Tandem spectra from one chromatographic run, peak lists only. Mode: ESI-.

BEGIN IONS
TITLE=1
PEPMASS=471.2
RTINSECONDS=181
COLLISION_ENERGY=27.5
233.1 5
277.0 4
309.1 100
333.1 2
340.1 2
391.1 19
392.2 3
END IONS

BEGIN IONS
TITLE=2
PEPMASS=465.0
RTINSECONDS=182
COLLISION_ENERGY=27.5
190.0 10
191.0 5
192.1 10
270.9 11
272.0 100
273.1 8
END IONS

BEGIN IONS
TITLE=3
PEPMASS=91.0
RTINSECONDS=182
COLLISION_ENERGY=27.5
58.9 6
70.9 8
89.0 4
91.0 100
END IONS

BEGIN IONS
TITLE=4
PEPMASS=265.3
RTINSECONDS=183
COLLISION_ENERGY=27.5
151.8 4
194.0 100
195.0 12
205.9 15
223.0 5
237.1 3
END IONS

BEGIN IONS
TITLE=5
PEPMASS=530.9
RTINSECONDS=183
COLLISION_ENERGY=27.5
265.2 100
END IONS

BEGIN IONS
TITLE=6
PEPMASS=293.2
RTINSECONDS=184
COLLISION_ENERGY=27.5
249.0 100
250.1 10
END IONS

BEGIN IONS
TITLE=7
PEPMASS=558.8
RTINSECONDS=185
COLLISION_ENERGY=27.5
249.1 5
293.1 100
428.3 2
540.0 2
541.2 3
END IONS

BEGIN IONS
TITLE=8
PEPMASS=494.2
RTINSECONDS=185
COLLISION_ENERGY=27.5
225.9 2
239.1 3
281.1 3
374.1 5
414.1 100
415.2 19
476.1 3
END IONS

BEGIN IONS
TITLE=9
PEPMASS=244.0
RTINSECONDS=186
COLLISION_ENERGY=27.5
225.8 10
226.9 100
228.0 4
END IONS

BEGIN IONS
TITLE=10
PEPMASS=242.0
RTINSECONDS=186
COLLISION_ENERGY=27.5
225.0 100
END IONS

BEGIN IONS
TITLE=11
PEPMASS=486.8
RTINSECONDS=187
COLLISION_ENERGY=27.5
224.9 6
227.0 5
242.0 100
243.1 21
243.9 74
END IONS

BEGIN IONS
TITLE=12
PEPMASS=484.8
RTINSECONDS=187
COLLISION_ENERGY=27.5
225.0 3
242.1 100
END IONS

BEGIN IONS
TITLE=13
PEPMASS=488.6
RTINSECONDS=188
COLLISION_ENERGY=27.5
221.2 2
224.9 5
226.1 5
227.0 3
227.9 3
241.9 66
242.9 69
244.0 100
245.0 66
265.0 10
END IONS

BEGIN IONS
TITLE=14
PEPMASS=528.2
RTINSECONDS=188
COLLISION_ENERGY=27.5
300.3 5
334.2 28
335.3 6
366.1 100
367.2 15
390.2 4
508.9 4
510.2 4
END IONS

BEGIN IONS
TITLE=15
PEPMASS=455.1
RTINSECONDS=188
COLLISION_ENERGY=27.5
281.2 5
335.1 8
375.1 100
376.1 20
END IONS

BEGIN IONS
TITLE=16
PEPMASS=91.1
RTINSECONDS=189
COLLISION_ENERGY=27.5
58.9 7
71.0 9
88.9 4
91.0 100
END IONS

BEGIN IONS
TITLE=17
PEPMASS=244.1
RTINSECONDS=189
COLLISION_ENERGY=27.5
200.1 2
226.0 11
226.9 100
228.0 9
END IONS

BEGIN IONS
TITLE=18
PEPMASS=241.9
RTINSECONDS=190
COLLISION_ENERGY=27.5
197.1 2
224.9 100
226.0 4
END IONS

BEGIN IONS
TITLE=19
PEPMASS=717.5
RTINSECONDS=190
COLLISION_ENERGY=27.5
306.2 4
379.3 4
400.9 4
446.9 7
452.3 3
466.4 4
473.7 11
475.4 5
531.1 4
556.4 5
587.1 5
606.0 5
618.2 4
619.8 4
646.0 5
656.3 5
661.9 13
663.3 4
672.0 9
676.3 4
678.0 8
682.4 5
684.1 8
685.9 17
689.4 5
690.7 6
693.4 4
695.5 9
697.6 37
699.1 22
700.4 32
701.9 100
702.7 27
704.1 21
706.5 59
707.5 4
END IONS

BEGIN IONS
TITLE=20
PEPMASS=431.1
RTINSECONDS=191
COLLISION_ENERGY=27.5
241.2 2
243.1 3
273.2 9
275.0 16
276.1 2
287.2 2
290.2 2
305.2 15
319.2 71
320.2 16
349.1 46
350.2 12
351.2 100
352.2 19
412.2 3
413.2 2
414.0 3
END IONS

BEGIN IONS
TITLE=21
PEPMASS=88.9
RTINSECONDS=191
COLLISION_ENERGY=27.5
58.9 1
70.9 1
88.9 100
END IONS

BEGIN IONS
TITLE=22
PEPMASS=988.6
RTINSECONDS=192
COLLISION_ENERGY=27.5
649.7 3
683.8 2
741.5 3
756.7 3
776.6 2
792.9 3
831.6 4
842.2 3
847.4 2
876.1 4
877.2 25
878.2 4
883.1 2
889.3 2
890.0 2
893.3 2
896.7 3
905.4 3
907.7 4
915.9 3
928.7 10
944.1 4
944.8 4
945.5 8
949.2 10
957.8 100
958.7 16
965.5 12
966.7 68
967.6 9
969.5 7
970.4 8
971.2 16
972.0 3
973.8 3
978.5 7
END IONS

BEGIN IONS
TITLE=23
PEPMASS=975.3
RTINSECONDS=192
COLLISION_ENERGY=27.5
863.0 2
915.7 4
916.9 3
930.8 23
931.7 6
937.7 13
939.3 3
943.7 9
944.6 4
945.7 3
952.8 100
953.7 19
954.6 3
956.7 5
959.8 21
END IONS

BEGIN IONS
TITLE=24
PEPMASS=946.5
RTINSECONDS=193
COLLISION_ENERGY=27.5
482.3 25
483.4 4
597.4 3
898.4 8
899.4 3
914.8 3
916.5 100
917.5 52
928.4 36
929.5 14
END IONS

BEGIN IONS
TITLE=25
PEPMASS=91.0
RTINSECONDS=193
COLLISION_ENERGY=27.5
59.0 6
70.9 11
89.0 3
90.9 100
END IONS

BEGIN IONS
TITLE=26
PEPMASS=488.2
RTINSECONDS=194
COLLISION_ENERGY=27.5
265.1 6
376.2 10
377.3 3
406.2 17
407.5 11
408.2 100
409.2 28
443.2 3
END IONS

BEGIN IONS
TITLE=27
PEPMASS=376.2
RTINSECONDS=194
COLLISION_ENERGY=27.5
332.1 100
333.1 14
359.0 2
END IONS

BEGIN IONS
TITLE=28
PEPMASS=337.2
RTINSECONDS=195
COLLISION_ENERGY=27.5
293.1 100
294.2 12
END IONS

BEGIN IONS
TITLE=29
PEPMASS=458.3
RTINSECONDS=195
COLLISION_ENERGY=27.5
148.1 11
190.0 100
191.1 4
223.0 16
232.1 2
234.1 7
249.1 3
267.1 4
348.2 15
349.1 3
359.0 2
399.1 7
415.1 2
439.1 16
440.2 16
441.1 3
END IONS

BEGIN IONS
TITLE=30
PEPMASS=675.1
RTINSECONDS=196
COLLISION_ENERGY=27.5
277.1 9
278.1 3
293.1 35
337.1 100
338.2 3
END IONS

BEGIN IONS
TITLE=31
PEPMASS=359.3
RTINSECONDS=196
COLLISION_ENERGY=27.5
313.1 10
315.0 100
316.1 18
END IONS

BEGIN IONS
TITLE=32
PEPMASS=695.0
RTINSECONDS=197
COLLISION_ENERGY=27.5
337.2 12
355.5 3
356.4 9
360.4 3
471.6 9
477.8 6
483.7 12
484.6 2
549.9 3
567.1 2
610.4 5
611.1 3
632.3 10
633.2 6
650.5 3
652.0 2
654.5 4
659.3 4
664.0 8
665.0 8
667.2 3
668.5 35
669.3 3
670.8 2
674.6 4
675.2 28
676.0 10
677.1 7
678.0 2
679.5 100
680.4 15
681.5 17
682.5 4
683.9 14
693.2 2
END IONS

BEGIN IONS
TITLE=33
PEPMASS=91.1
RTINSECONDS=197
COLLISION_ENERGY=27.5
59.0 5
61.0 1
71.0 8
89.0 4
90.9 100
END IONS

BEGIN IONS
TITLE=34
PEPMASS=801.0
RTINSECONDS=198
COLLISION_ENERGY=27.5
690.0 100
691.0 16
718.8 3
740.2 7
741.0 5
755.1 6
756.8 3
779.7 2
781.6 2
782.8 2
791.0 2
END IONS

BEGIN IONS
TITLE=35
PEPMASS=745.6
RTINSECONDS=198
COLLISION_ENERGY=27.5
337.2 2
407.8 4
467.8 6
468.5 5
473.9 2
477.2 2
587.2 2
597.1 4
611.0 3
618.3 3
633.7 2
645.6 5
654.3 3
657.4 2
685.1 9
693.3 2
700.3 20
701.1 6
702.2 3
708.0 3
713.3 6
715.6 8
717.1 13
718.2 4
721.7 3
722.4 5
723.5 12
725.6 40
726.4 38
727.4 10
728.3 6
729.9 100
730.7 50
732.4 34
734.4 21
735.2 7
END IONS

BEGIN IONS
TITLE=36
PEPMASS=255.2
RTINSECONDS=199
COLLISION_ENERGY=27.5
74.1 7
87.0 3
131.0 7
180.1 13
181.3 4
183.1 3
193.0 2
210.1 6
211.1 100
212.2 11
226.2 3
234.1 2
237.1 14
255.1 3
END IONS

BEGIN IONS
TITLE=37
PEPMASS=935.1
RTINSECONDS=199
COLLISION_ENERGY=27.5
432.4 3
539.2 100
540.3 28
541.3 10
557.3 9
619.4 59
620.2 13
637.2 88
638.3 20
639.2 7
640.3 3
657.2 5
672.2 6
688.1 3
715.8 7
742.1 7
788.2 5
789.3 4
803.0 9
807.3 4
836.4 8
848.9 3
858.5 6
872.4 9
875.3 5
876.3 4
889.9 5
903.6 17
906.8 4
911.6 4
915.8 6
916.9 50
917.6 39
918.8 7
924.8 7
926.0 49
END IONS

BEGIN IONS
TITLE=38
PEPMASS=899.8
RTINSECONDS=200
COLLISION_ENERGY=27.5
446.3 3
533.0 3
539.3 100
540.3 24
541.6 3
557.3 4
619.2 35
620.2 10
637.3 91
638.2 18
639.2 4
742.1 4
774.2 4
784.4 3
802.2 5
823.2 6
830.6 3
837.6 5
839.5 3
854.2 6
855.0 6
860.2 4
867.1 12
868.0 7
868.6 4
875.4 5
876.4 13
878.0 5
879.8 5
881.5 81
882.4 14
883.1 17
883.9 4
885.4 6
890.4 40
891.2 25
END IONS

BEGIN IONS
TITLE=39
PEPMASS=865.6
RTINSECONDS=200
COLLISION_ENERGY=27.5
295.1 8
296.2 2
402.1 5
482.3 6
500.3 4
512.2 7
513.2 5
555.5 2
571.8 2
604.4 2
708.2 3
729.9 4
738.3 36
738.9 53
739.9 5
746.7 2
747.7 27
748.5 5
756.3 6
757.0 3
765.3 3
812.6 2
820.2 3
834.3 3
836.4 3
841.5 2
847.0 67
848.0 36
849.1 3
849.9 3
856.1 100
857.1 12
858.1 3
END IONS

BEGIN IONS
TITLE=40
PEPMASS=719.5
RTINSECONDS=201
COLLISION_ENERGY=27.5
338.7 3
506.8 2
516.8 10
591.3 3
610.4 7
632.6 6
633.4 2
660.2 3
664.2 5
670.2 3
671.1 5
675.1 42
681.6 4
682.3 3
686.1 43
687.0 6
698.2 2
701.1 8
702.2 6
704.0 9
704.6 8
707.5 2
708.7 24
710.1 100
711.0 19
END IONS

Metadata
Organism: Rattus norvegicus
MS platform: Thermo Q Exactive Orbitrap
Sample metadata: method: negative mode, reversed phase C18-PFP; material: brain tissue; chromatography: Reversed phase; ACE Excel 2 C18-PFP (100 x 2.1mm, 2um)
Dataset: Cocaine administration and withdrawal
Repository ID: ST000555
